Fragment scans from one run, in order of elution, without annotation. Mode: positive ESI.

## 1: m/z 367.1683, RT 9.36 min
105.0686 | 4,
131.0848 | 4,
134.9863 | 5,
142.9913 | 7,
143.9990 | 5,
157.0086 | 5,
158.9855 | 4,
170.9940 | 4,
172.9995 | 4,
185.0395 | 5,
190.0036 | 5,
197.0387 | 6,
208.0290 | 5,
213.0702 | 4,
214.0759 | 4,
287.2753 | 4,
319.1466 | 4,
321.1654 | 4,
349.1557 | 7,
351.1557 | 7,
365.2633 | 5,
367.1685 | 100

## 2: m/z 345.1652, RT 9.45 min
145.0072 | 7,
147.0034 | 6,
151.0016 | 5,
159.0028 | 5,
159.0247 | 6,
163.0193 | 10,
165.0156 | 6,
185.0392 | 8,
186.0471 | 5,
187.0532 | 5,
215.0827 | 7,
217.0811 | 6,
241.1009 | 7,
243.1022 | 6,
297.1636 | 45,
298.1666 | 10,
299.1623 | 21,
325.1560 | 8,
327.1555 | 9,
327.2903 | 5,
343.1679 | 100,
345.1667 | 62

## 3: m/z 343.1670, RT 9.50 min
130.9910 | 3,
134.9878 | 3,
145.0079 | 8,
149.0005 | 4,
163.0162 | 4,
165.0166 | 3,
173.0387 | 6,
177.0326 | 3,
187.0537 | 5,
188.0523 | 3,
201.0703 | 4,
213.0681 | 5,
227.0872 | 4,
229.1004 | 4,
241.1009 | 4,
297.1644 | 30,
298.1690 | 4,
299.1609 | 16,
325.1587 | 14,
326.1703 | 4,
327.1592 | 6,
343.1697 | 100

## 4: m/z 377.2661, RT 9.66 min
335.1605 | 8,
354.1714 | 4,
377.2664 | 100

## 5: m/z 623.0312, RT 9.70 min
245.9389 | 28,
267.9404 | 31,
287.9435 | 28,
289.9483 | 35,
290.0082 | 34,
290.9268 | 42,
311.9530 | 29,
331.9541 | 60,
343.1629 | 48,
345.1620 | 28,
351.9570 | 32,
393.9781 | 28,
413.9760 | 34,
415.9733 | 31,
457.9931 | 35,
475.9946 | 76,
477.9865 | 57,
494.0072 | 30,
540.0091 | 100,
541.0060 | 32,
558.0233 | 30,
623.0280 | 83

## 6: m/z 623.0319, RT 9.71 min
125.9887 | 27,
245.9335 | 27,
248.9725 | 26,
274.9339 | 24,
329.9568 | 25,
331.9508 | 43,
351.9550 | 50,
373.9641 | 25,
393.9680 | 50,
394.9621 | 23,
413.9781 | 51,
415.9677 | 57,
455.9896 | 46,
475.9926 | 73,
477.9836 | 43,
495.9955 | 24,
540.0035 | 99,
541.0120 | 24,
558.0204 | 37,
620.3979 | 26,
621.2634 | 23,
623.0311 | 100

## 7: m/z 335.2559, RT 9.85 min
296.1612 | 6,
335.2561 | 100

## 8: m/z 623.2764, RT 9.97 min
447.2165 | 5,
474.2041 | 5,
475.2119 | 6,
533.2554 | 17,
534.2557 | 7,
561.2506 | 36,
562.2523 | 14,
593.2767 | 11,
621.2730 | 100,
623.2762 | 10

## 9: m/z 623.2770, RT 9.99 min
475.2101 | 6,
533.2526 | 13,
534.2575 | 4,
561.2507 | 23,
562.2523 | 11,
593.2756 | 7,
621.2719 | 100,
623.2756 | 6

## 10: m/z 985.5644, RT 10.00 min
643.2528 | 100,
644.2547 | 45,
645.2585 | 11

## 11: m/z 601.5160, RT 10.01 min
348.2579 | 4,
583.4220 | 4,
599.3970 | 6,
601.5178 | 100

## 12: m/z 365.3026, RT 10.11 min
363.2863 | 100,
365.3012 | 74

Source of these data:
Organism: Homo sapiens
Mass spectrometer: maXis
Study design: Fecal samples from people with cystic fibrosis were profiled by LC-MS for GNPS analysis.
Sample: clinical group: cystic fibrosis; material: feces
Data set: CF Fecal study
